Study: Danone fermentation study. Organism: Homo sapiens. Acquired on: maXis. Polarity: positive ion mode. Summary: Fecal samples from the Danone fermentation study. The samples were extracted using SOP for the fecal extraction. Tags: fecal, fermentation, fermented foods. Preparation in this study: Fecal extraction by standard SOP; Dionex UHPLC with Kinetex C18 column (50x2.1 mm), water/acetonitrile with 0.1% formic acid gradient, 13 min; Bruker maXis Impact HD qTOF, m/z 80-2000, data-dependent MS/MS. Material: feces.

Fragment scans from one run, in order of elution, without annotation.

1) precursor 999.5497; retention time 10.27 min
999.556 19; 687.437 23; 686.437 60; 685.432 177; 339.110 24; 338.106 192; 337.103 999; 335.182 10

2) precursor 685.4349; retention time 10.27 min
685.435 999; 685.294 9

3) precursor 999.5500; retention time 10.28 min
999.541 19; 687.438 15; 686.442 83; 685.435 150; 339.112 21; 338.107 188; 337.103 999; 337.045 14

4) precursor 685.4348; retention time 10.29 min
685.436 999

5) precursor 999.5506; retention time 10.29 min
999.555 13; 687.439 18; 686.442 73; 685.435 158; 339.106 17; 338.106 200; 337.104 999

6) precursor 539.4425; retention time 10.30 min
539.445 999; 537.536 25; 537.245 33; 522.508 17; 501.998 14; 336.924 23; 287.191 16; 261.185 15; 227.138 104; 226.947 42; 224.097 13; 200.952 24; 142.939 36; 90.975 26

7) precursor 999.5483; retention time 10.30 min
999.555 24; 701.509 12; 687.451 13; 686.444 79; 685.438 174; 419.259 11; 339.109 35; 338.108 233; 337.104 999; 226.950 17

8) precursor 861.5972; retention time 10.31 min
861.599 999; 859.930 45; 859.659 62; 859.603 55; 859.529 47; 858.673 161; 858.595 60; 857.664 209; 841.914 65; 803.894 52; 803.554 69; 803.207 62; 329.193 53; 226.950 47

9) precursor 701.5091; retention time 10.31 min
701.511 999; 699.973 69; 699.556 67; 699.477 206; 698.954 175; 698.536 155; 698.451 349; 498.894 80; 430.915 119; 420.256 121; 419.252 263; 362.926 83; 226.950 387; 158.963 77

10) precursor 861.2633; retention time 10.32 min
861.263 999; 859.612 107; 858.669 128; 858.584 39; 857.663 169; 857.596 38; 841.911 40; 804.231 27; 803.894 28; 803.579 28; 803.553 24; 803.218 52; 802.873 38; 467.311 22

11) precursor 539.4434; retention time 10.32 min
539.443 999; 506.794 92; 403.088 86; 336.925 118; 287.195 123; 265.961 106; 256.259 92; 252.993 89; 227.138 230; 226.951 92; 200.952 178; 165.085 86; 142.934 146; 135.003 144

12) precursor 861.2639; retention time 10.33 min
861.265 999; 859.623 85; 859.281 65; 858.670 127; 857.661 211; 842.560 21; 803.556 67; 803.224 62; 802.886 49; 389.255 21; 320.857 27; 226.952 32; 216.918 17; 158.967 25

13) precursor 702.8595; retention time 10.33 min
700.482 167; 699.558 146; 699.463 270; 698.953 171; 566.902 111; 430.913 542; 420.259 163; 419.252 416; 365.130 115; 362.928 297; 327.221 144; 226.951 999; 158.965 311; 90.977 121

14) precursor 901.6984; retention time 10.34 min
901.694 999; 899.957 557; 899.629 473; 899.280 65; 898.715 92; 898.663 79; 897.687 185; 837.482 82; 702.517 71; 701.507 161; 430.916 104; 362.928 109; 242.286 104; 226.951 319

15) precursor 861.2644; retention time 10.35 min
861.264 999; 859.655 92; 859.581 38; 859.342 34; 859.088 38; 858.672 200; 858.580 31; 857.671 291; 803.898 39; 803.559 37; 803.215 102; 802.893 46; 583.384 28; 226.954 67

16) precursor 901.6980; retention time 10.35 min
901.696 999; 899.958 895; 899.624 636; 898.948 77; 898.696 75; 879.091 82; 878.600 85; 702.857 75; 587.551 92; 498.901 66; 430.907 65; 362.927 119; 226.947 287; 158.964 70

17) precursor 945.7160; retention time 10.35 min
945.720 999; 943.766 46; 943.685 62; 942.673 67; 941.674 57; 918.973 66; 899.947 51; 351.156 41; 283.256 56; 281.240 40; 226.950 152; 218.918 39; 158.965 50; 156.141 42

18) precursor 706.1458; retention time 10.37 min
706.143 999; 704.477 227; 687.800 170; 687.471 230; 687.136 318; 686.804 191; 686.453 104; 498.908 161; 430.910 316; 365.131 140; 362.923 151; 226.950 846; 158.965 308; 101.071 109

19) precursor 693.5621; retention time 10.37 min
693.568 999; 691.657 52; 691.466 383; 690.460 114; 689.518 89; 680.973 90; 420.882 77; 407.066 72; 385.233 157; 356.258 55; 349.195 87; 226.951 157; 158.959 87; 90.974 59

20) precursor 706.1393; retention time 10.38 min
706.144 999; 704.482 152; 703.559 87; 703.508 83; 687.471 87; 687.145 292; 686.809 147; 498.904 82; 430.910 276; 419.255 101; 365.133 239; 362.925 131; 226.951 339; 158.963 160

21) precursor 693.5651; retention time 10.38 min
693.565 999; 691.465 443; 690.458 198; 680.971 73; 680.815 51; 680.724 70; 677.581 74; 556.869 73; 430.911 86; 416.313 67; 390.984 72; 385.230 163; 226.954 142; 217.084 60

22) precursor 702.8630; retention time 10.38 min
700.606 155; 699.535 295; 699.489 206; 698.960 208; 566.896 189; 498.902 201; 430.916 706; 420.255 157; 419.250 218; 365.138 152; 362.922 223; 226.952 999; 226.912 165; 158.965 600

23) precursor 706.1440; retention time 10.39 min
706.143 999; 704.477 165; 703.812 55; 687.466 56; 686.805 124; 498.900 78; 430.912 329; 419.257 60; 366.141 59; 365.138 187; 362.928 188; 226.951 405; 158.963 95; 101.073 56

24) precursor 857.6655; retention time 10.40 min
857.670 999; 855.657 134; 854.660 57; 854.601 78; 853.643 56; 853.588 101; 853.540 46; 803.890 50; 803.537 53; 803.226 144; 802.894 160; 583.900 57; 438.286 63; 226.952 69

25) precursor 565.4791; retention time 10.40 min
565.478 999; 563.394 98; 562.408 60; 562.322 54; 451.389 46; 430.915 149; 363.926 39; 362.923 182; 296.328 39; 294.942 61; 226.952 595; 184.176 37; 158.963 213; 90.976 94

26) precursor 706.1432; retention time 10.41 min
706.142 999; 704.550 52; 704.474 89; 703.550 66; 703.517 93; 687.125 49; 686.785 65; 498.910 49; 430.913 131; 419.257 53; 365.134 172; 362.927 56; 226.952 226; 158.964 54

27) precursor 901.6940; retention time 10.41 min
901.700 999; 899.956 346; 899.748 47; 899.623 334; 899.303 71; 898.675 77; 898.614 41; 897.686 64; 764.596 36; 763.568 77; 645.462 35; 419.260 36; 362.926 70; 226.951 130

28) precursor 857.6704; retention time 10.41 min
857.670 999; 855.647 76; 855.606 75; 854.652 49; 854.577 98; 853.642 57; 853.586 65; 803.891 48; 803.558 46; 803.225 86; 802.901 45; 612.914 57; 438.296 56; 226.952 84

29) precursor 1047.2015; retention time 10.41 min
1047.210 999; 1044.708 48; 1044.671 34; 1044.230 37; 1043.375 34; 1025.252 35; 1024.193 114; 1023.703 107; 1001.712 52; 566.878 44; 430.915 35; 362.922 45; 226.951 132; 87.045 41

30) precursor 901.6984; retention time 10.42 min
901.697 999; 900.154 32; 899.965 337; 899.709 61; 899.628 334; 899.132 41; 898.676 35; 897.685 39; 878.589 29; 764.578 38; 763.560 43; 294.937 39; 226.954 62; 158.964 38
